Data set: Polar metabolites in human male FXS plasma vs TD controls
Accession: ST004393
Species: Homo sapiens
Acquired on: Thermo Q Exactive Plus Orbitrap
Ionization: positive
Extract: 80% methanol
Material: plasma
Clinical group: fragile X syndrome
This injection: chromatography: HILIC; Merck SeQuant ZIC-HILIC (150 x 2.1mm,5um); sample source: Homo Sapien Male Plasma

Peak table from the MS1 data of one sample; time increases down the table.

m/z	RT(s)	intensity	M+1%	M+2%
82.760	512	3.4e5	-	-
376.064	512	2.6e5	-	-
73.452	512	2.5e5	-	-
266.081	512	2.5e5	-	-
683.062	512	2.4e5	-	-
359.023	512	2.3e5	-	-
488.074	512	2.0e5	-	-
180.044	512	1.9e5	-	-
305.065	512	1.5e5	-	-
205.513	512	1.2e5	-	-
837.589	512	1.2e5	-	-
623.135	514	3.3e5	-	-
171.959	514	3.0e5	-	-
310.071	514	3.0e5	-	-
818.112	514	2.3e5	-	-
975.141	514	2.0e5	-	-
284.092	514	1.8e5	-	-
435.067	514	1.5e5	-	-
213.094	514	1.4e5	-	-
102.055	515	3.8e5	-	-
436.087	517	3.9e5	-	-
868.497	517	1.5e5	-	-
179.064	517	1.4e5	-	-
478.098	518	4.1e5	-	-
135.067	518	2.0e5	-	-
451.203	518	1.7e5	-	-
758.568	518	1.4e5	-	-
137.059	518	1.2e5	-	-
153.077	520	3.8e5	-	-
76.040	520	2.2e5	-	-
863.442	520	2.0e5	-	-
946.873	520	1.9e5	-	-
786.599	520	9.0e4	-	-
946.651	521	2.2e5	-	-
177.087	521	1.3e5	-	-
88.058	521	1.1e5	-	-
952.323	522	2.9e5	-	-
959.492	522	2.9e5	-	-
902.095	522	2.5e5	-	-
952.099	522	2.2e5	104	-
222.079	522	1.2e5	-	-
952.378	524	1.8e5	-	-
896.721	524	1.2e5	-	-
908.676	524	1.1e5	-	-
249.108	524	8.8e4	-	-
908.729	525	2.6e5	-	-
857.242	525	1.7e5	-	-
164.092	525	1.3e5	-	-
222.116	525	1.2e5	-	-
284.196	525	1.1e5	-	-
79.042	525	8.1e4	-	-
184.073	527	3.6e5	-	-
959.548	527	2.7e5	-	-
133.097	527	1.8e5	-	-
506.140	527	1.4e5	-	-
647.093	527	1.2e5	-	-
98.060	527	1.2e5	-	-
896.775	527	1.2e5	-	-
685.048	527	8.4e4	-	-
158.092	527	7.4e4	-	-
162.076	528	4.3e5	-	-
359.006	528	4.0e5	-	-
959.437	528	3.4e5	-	-
908.992	528	2.6e5	-	-
902.199	528	2.6e5	-	-
952.267	528	2.3e5	-	-
863.395	528	1.6e5	-	-
141.066	528	1.5e5	-	-
316.190	528	1.3e5	-	-
130.097	528	1.1e5	-	-
339.037	528	1.0e5	-	-
139.050	528	1.0e5	-	-
966.773	528	9.8e4	-	-
160.073	528	9.2e4	-	-
230.140	528	6.8e4	-	-
108.045	528	6.3e4	-	-
157.080	528	6.0e4	-	-
959.325	530	3.6e5	-	-
144.065	530	2.7e5	-	-
946.708	530	2.4e5	-	-
908.783	530	2.0e5	-	-
863.495	530	1.9e5	-	-
909.152	530	1.7e5	-	-
863.744	530	1.5e5	-	-
946.542	530	1.4e5	-	-
959.103	530	1.1e5	-	-
151.086	530	1.0e5	-	-
428.275	530	9.5e4	-	-
952.211	531	2.8e5	-	-
966.382	531	2.1e5	-	-
857.140	531	1.3e5	-	-
302.134	531	9.5e4	-	-
959.381	532	3.7e5	-	-
297.108	532	3.2e5	-	-
863.644	532	2.2e5	-	-
347.017	532	2.1e5	-	-
959.714	532	1.8e5	-	-
966.662	532	1.6e5	-	-
214.058	532	1.2e5	-	-
180.138	532	7.7e4	-	-
211.108	532	7.7e4	-	-
852.090	532	6.6e4	-	-
959.159	534	2.6e5	-	-
915.734	534	1.7e5	-	-
139.106	534	1.4e5	-	-
901.991	534	1.3e5	-	-
915.892	534	1.2e5	-	-
902.412	534	1.2e5	-	-
355.073	534	1.2e5	-	-
210.196	534	1.1e5	-	-
118.090	534	8.9e4	-	-
277.061	534	8.9e4	-	-
375.008	534	6.6e4	-	-
194.092	534	6.6e4	-	-
140.068	534	5.1e4	-	-
346.009	535	3.3e5	-	-
908.888	535	3.3e5	-	-
863.594	535	2.4e5	-	-
902.358	535	1.8e5	-	-
349.017	535	1.2e5	-	-
959.213	537	2.6e5	-	-
952.490	537	2.2e5	-	-
953.764	537	1.6e5	-	-
966.550	537	1.6e5	-	-
915.785	537	1.5e5	-	-
953.878	537	1.4e5	-	-
902.624	537	1.2e5	-	-
896.990	537	1.2e5	-	-
870.050	537	8.6e4	-	-
909.046	538	2.8e5	-	-
179.118	538	7.4e4	-	-
175.144	538	6.3e4	-	-
130.123	538	5.6e4	-	-
908.045	540	1.1e5	-	-
358.218	540	1.0e5	-	-
965.605	540	6.3e4	-	-
132.113	540	5.8e4	-	-
114.078	540	5.7e4	-	-
858.842	540	5.1e4	-	-
174.160	540	4.7e4	-	-
966.495	541	3.3e5	-	-
863.544	541	2.5e5	-	-
966.440	541	2.1e5	-	-
908.940	541	1.8e5	-	-
909.099	541	1.7e5	-	-
863.794	541	1.1e5	-	-
869.946	541	1.0e5	-	-
857.192	541	9.4e4	-	-
307.113	541	7.6e4	-	-
186.196	541	6.6e4	-	-
959.270	542	3.1e5	-	-
298.101	542	2.9e5	-	-
124.041	542	1.6e5	-	-
262.038	542	1.1e5	-	-
239.160	542	8.2e4	-	-
342.042	542	7.2e4	-	-
170.096	542	6.9e4	-	-
136.097	542	6.5e4	-	-
952.544	544	2.4e5	-	-
205.082	544	1.8e5	-	-
212.043	544	7.8e4	-	-
269.100	544	6.5e4	-	-
952.267	545	1.6e5	-	-
146.980	545	1.6e5	-	-
120.102	545	1.2e5	-	-
125.090	545	1.2e5	-	-
119.084	545	6.2e4	-	-
255.046	545	6.1e4	-	-
163.112	545	5.9e4	-	-
915.576	547	1.1e5	-	-
112.051	547	9.0e4	-	-
342.016	547	6.1e4	-	-
320.034	548	4.2e5	-	-
176.066	548	4.0e5	-	-
146.129	548	1.4e5	-	-
231.134	548	1.2e5	-	-
953.825	548	1.0e5	-	-
915.523	548	1.0e5	-	-
118.082	548	9.7e4	-	-
153.066	548	8.5e4	-	-
168.113	548	6.6e4	-	-
166.134	548	6.6e4	-	-
966.269	548	5.5e4	-	-
212.139	550	2.5e5	-	-
144.102	550	2.0e5	-	-
177.102	550	2.0e5	-	-
137.071	550	1.4e5	-	-
191.066	550	1.0e5	-	-
142.134	550	8.8e4	-	-
133.076	550	8.5e4	-	-
131.162	550	8.0e4	-	-
161.128	550	7.9e4	-	-
381.079	550	7.7e4	-	-
112.076	550	7.2e4	-	-
182.165	550	6.2e4	-	-
172.097	550	4.9e4	-	-
365.105	551	2.8e5	-	-
294.202	551	1.5e5	-	-
193.154	551	1.2e5	-	-
76.076	551	1.1e5	-	-
